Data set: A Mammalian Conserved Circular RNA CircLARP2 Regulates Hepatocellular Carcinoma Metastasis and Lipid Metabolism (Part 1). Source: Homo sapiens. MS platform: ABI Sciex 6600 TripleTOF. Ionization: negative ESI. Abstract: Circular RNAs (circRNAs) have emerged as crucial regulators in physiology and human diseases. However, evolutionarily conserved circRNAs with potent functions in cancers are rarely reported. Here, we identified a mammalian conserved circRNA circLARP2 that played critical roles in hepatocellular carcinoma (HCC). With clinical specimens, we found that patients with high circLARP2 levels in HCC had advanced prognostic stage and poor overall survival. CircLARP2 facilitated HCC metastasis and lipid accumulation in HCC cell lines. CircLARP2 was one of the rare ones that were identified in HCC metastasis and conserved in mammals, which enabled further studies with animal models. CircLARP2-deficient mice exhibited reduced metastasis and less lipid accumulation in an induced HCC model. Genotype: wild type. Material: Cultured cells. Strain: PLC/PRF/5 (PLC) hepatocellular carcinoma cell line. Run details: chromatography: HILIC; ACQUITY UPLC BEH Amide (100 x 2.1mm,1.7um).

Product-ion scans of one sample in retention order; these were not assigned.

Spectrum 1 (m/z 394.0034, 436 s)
96.9600 999

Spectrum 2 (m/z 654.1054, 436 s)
606.0725 999
96.9600 477
556.1328 336
384.9774 259
282.0361 96
402.9936 93
436.0909 87
361.9933 71
380.1048 61
346.1200 53
323.0177 49
226.0804 44
607.0588 34

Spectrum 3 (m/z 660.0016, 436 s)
659.9953 999
540.0536 400
606.0725 233
96.9586 114
408.0018 75
556.1195 72
580.0303 52
447.9993 32
541.0533 32
654.0777 32
312.9380 24
328.0399 24
346.0599 24
346.1305 24
380.1103 24
384.9885 24
384.9967 24
392.8917 24
402.9823 24
580.0099 24
312.9578 16
330.9553 16
362.0040 16
378.0967 16
426.0031 16
436.0968 16
490.0036 16
520.0075 16

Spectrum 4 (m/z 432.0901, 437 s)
96.9628 999
78.9597 79
79.9592 58
407.9991 51
134.0473 40

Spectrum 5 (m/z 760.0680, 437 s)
558.0599 999
540.0474 557
346.0574 100
638.0103 60
559.0662 52

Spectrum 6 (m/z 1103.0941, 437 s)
1103.0913 999
540.0375 155
808.1151 98
1085.0583 70
1085.1000 55
891.0806 32
558.0699 26
522.0316 19
809.1340 19
426.0266 13
541.0601 13
558.0433 13
756.0479 13
892.0875 13
1067.0408 13
1067.0959 13
1099.5660 13
1099.6080 13
158.9222 6
328.0325 6
408.0048 6
426.0033 6
461.0393 6
522.0701 6
538.3409 6
606.2700 6
734.0411 6
809.0980 6

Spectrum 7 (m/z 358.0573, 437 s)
96.9614 999

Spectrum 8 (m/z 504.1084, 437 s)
384.9804 999
403.0022 804
96.9628 607
158.9275 547
254.9411 422
498.9965 422
272.9639 338
305.0247 338
78.9622 253
111.0230 253
305.0001 253
111.0127 169
254.9254 169
305.0099 169
504.1070 169
128.0383 84
174.9761 84
196.0071 84
243.0202 84
260.0866 84
273.9631 84
286.1001 84
290.9620 84
500.0109 84

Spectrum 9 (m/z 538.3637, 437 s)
96.9614 999
402.9909 999
158.9257 666
272.9547 666
300.0486 666
384.9887 666
305.0173 333
317.9743 333
344.0294 333
362.0015 333
499.0122 333

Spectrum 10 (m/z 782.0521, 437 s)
659.9921 999
540.0506 291
541.0438 98
527.9459 65
661.0032 65
662.0910 65
782.0533 65
272.9593 33
402.9881 33
408.0133 33
522.0252 33
541.0667 33
614.0760 33
641.9559 33
641.9809 33
657.9216 33
659.9199 33
661.0321 33
662.0585 33
722.0038 33

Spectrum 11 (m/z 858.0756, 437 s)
614.0587 999
659.9848 332
858.0837 332
540.0474 221
558.0433 221
660.0065 221
307.7473 111
402.9909 111
540.0702 111
558.0267 111
606.0694 111
613.0493 111
615.0619 111
628.0443 111
637.9996 111
638.0316 111

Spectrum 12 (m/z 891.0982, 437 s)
891.1058 999
540.0506 776
540.0310 534
614.0587 401
873.0817 267
614.0273 134
659.9921 134
670.9824 134
770.0481 134
770.0832 134
874.0120 134
874.0577 134
